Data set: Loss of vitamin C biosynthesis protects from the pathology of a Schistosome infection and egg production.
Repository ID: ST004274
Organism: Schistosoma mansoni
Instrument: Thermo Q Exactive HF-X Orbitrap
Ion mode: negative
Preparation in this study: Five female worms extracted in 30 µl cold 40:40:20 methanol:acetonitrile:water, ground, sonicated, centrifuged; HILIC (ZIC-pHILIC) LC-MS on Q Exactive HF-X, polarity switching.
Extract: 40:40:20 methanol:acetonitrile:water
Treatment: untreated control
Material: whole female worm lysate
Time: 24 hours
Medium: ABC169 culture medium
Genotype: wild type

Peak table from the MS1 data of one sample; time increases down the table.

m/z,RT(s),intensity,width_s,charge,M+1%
272.883,706,3.1e6,24,-,-
273.883,706,6.2e5,27,-,-
196.905,706,2.8e5,6,-,-
165.023,706,2.4e5,32,-,-
491.163,706,2.3e5,8,-,-
158.970,706,1.3e5,69,-,-
195.906,708,3.0e6,24,1,7
114.056,708,2.7e6,10,-,-
136.892,708,8.9e5,25,-,-
264.945,708,5.1e5,24,-,-
164.980,708,4.6e5,13,-,-
274.880,708,2.1e5,25,-,-
172.830,708,1.7e5,23,-,-
223.020,708,1.5e5,18,-,-
132.900,708,1.5e5,23,-,-
121.005,708,1.3e5,51,-,-
294.831,708,1.2e5,22,-,-
579.027,709,3.8e5,12,-,-
289.010,709,1.2e5,9,-,-
94.981,710,2.2e6,9,-,-
88.040,711,2.9e6,12,-,-
176.895,711,1.1e5,21,-,-
101.024,712,1.4e6,44,-,-
165.023,712,3.0e5,10,-,-
194.909,712,2.4e5,10,-,-
170.833,713,3.0e5,22,-,-
168.836,715,2.0e5,20,-,-
94.981,716,2.8e6,6,-,-
237.092,716,4.3e5,7,-,-
407.902,716,1.1e5,14,-,-
145.098,717,1.5e6,3,-,-
119.059,717,1.5e5,24,-,-
116.972,717,1.3e5,24,-,-
255.310,717,1.2e5,24,-,-
179.014,718,2.5e6,21,-,-
208.935,718,7.5e5,31,-,-
165.059,718,4.1e5,21,-,-
98.967,718,1.3e5,53,-,-
137.996,719,1.2e5,25,-,-
140.035,719,1.2e5,29,-,-
114.056,720,2.6e6,9,-,-
101.061,720,1.6e6,20,-,-
255.225,720,1.5e5,29,-,-
165.015,721,3.6e5,25,-,-
194.910,721,1.2e5,14,-,-
88.040,724,3.0e6,15,-,-
388.945,724,2.9e5,15,-,-
156.998,724,2.3e5,93,-,-
205.054,724,1.2e5,7,-,-
313.186,725,9.1e5,19,-,-
227.101,725,6.4e5,30,1,12
164.981,725,3.3e5,24,-,-
319.063,725,2.1e5,14,-,-
114.056,726,2.7e6,10,-,-
154.062,726,2.0e6,97,-,-
165.023,727,3.0e5,17,-,-
145.131,727,2.6e5,21,-,-
185.091,727,1.7e5,18,-,-
145.102,727,1.6e5,11,-,-
121.055,727,1.3e5,11,-,-
237.125,727,1.1e5,19,-,-
146.102,728,1.3e6,17,1,9
101.061,729,1.6e6,11,-,-
203.057,729,3.0e5,25,-,-
314.189,729,1.1e5,14,-,-
115.921,731,8.9e5,13,-,-
253.988,731,2.5e5,14,-,-
99.926,731,2.5e5,18,-,-
243.075,731,1.9e5,19,-,-
316.890,731,1.5e5,18,-,-
146.095,731,1.3e5,19,-,-
457.020,731,1.1e5,13,-,-
136.892,732,1.7e6,8,-,-
117.929,732,1.6e6,23,-,-
192.911,732,1.3e6,23,-,-
145.100,732,3.7e5,17,1,15
196.905,732,3.2e5,22,1,21
145.065,732,2.4e5,18,-,-
245.024,732,2.4e5,14,-,-
176.895,732,2.1e5,19,-,-
132.923,732,1.7e5,16,-,-
216.854,732,1.6e5,8,-,-
158.939,732,1.4e5,9,-,-
135.895,733,5.7e5,16,-,-
118.927,733,4.2e5,25,-,-
145.130,733,2.7e5,14,-,-
132.900,733,2.6e5,13,-,-
119.032,733,1.1e5,93,-,-
272.883,734,2.8e6,24,-,-
273.883,734,5.8e5,24,1,17
196.903,734,5.4e5,19,1,18
194.957,734,2.7e5,19,-,-
116.905,734,2.2e5,24,-,-
94.994,734,2.1e5,7,-,-
270.889,734,1.8e5,16,-,-
114.934,735,6.4e5,22,-,-
350.861,735,1.8e5,23,-,-
137.892,735,1.7e5,16,-,-
195.910,735,1.7e5,22,-,-
225.389,735,1.5e5,15,-,-
